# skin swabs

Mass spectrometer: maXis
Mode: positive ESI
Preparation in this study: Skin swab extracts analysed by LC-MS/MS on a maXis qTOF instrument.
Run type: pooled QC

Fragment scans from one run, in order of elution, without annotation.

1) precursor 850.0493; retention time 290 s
high (over 33%): 807.992 850.051 | mid (8 to 33%): 675.978 810.000 175.993 318.934 809.004 213.090 523.958 226.903 248.915 359.953 633.988 | low (up to 8%): 319.934

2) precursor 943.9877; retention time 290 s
high (over 33%): 943.993 | mid (8 to 33%): 222.877 380.792 195.095 380.869 799.824 622.057 675.912 854.712 471.993 726.841 452.794 940.308 | low (up to 8%): 449.684

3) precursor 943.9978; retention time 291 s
high (over 33%): 943.993 | mid (8 to 33%): 324.822 796.043 121.041 357.017 631.339 311.008 679.955 640.989 900.982 629.591 | low (up to 8%): 837.286 926.681 925.012

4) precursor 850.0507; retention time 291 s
high (over 33%): 808.001 | mid (8 to 33%): 850.051 809.005 227.928 675.972 248.922 318.925 265.018 227.096 545.863 276.843 308.958 451.960 | low (up to 8%): 172.071

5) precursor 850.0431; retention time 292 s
high (over 33%): 808.005 850.042 | mid (8 to 33%): 809.010 226.106 656.004 543.957 675.969 | low (up to 8%): 462.980 472.929 431.849 655.896 696.006 227.935 676.029

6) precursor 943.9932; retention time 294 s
high (over 33%): 943.998 | mid (8 to 33%): 82.943 465.983 577.857 606.000 378.778 785.983 528.087 496.996 900.537 | low (up to 8%): 836.945 572.582 754.701 629.759

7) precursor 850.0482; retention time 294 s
high (over 33%): 808.000 | mid (8 to 33%): 850.048 675.976 809.004 523.947 451.944 | low (up to 8%): 169.094 236.960 174.007 564.002 247.146 227.935 808.185 479.860

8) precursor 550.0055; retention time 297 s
high (over 33%): 527.001 538.499 | mid (8 to 33%): 302.062 550.003 184.008 383.852 545.953 542.441 547.385 472.977 343.011 | low (up to 8%): 507.015

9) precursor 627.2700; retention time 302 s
high (over 33%): 336.121 268.099 | mid (8 to 33%): 314.142 337.122 280.068 313.124 451.101 401.175 558.064 614.345 424.013 285.995 311.178 287.103

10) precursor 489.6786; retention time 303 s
high (over 33%): 489.678 333.118 268.098 280.067 | mid (8 to 33%): 342.117 281.073 319.097 324.058 298.086 250.068 269.103 241.109 345.109 284.059

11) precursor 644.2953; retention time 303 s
high (over 33%): 314.141 268.097 269.102 | mid (8 to 33%): 336.117 315.142 490.175 305.072 269.073 156.082 406.698 406.091 324.067 452.675 450.708

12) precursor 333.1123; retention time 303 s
high (over 33%): 268.097 298.075 333.111 280.062 308.088 331.216 128.005 292.093 184.116 184.097 229.100 305.073 285.090 | mid (8 to 33%): 309.919
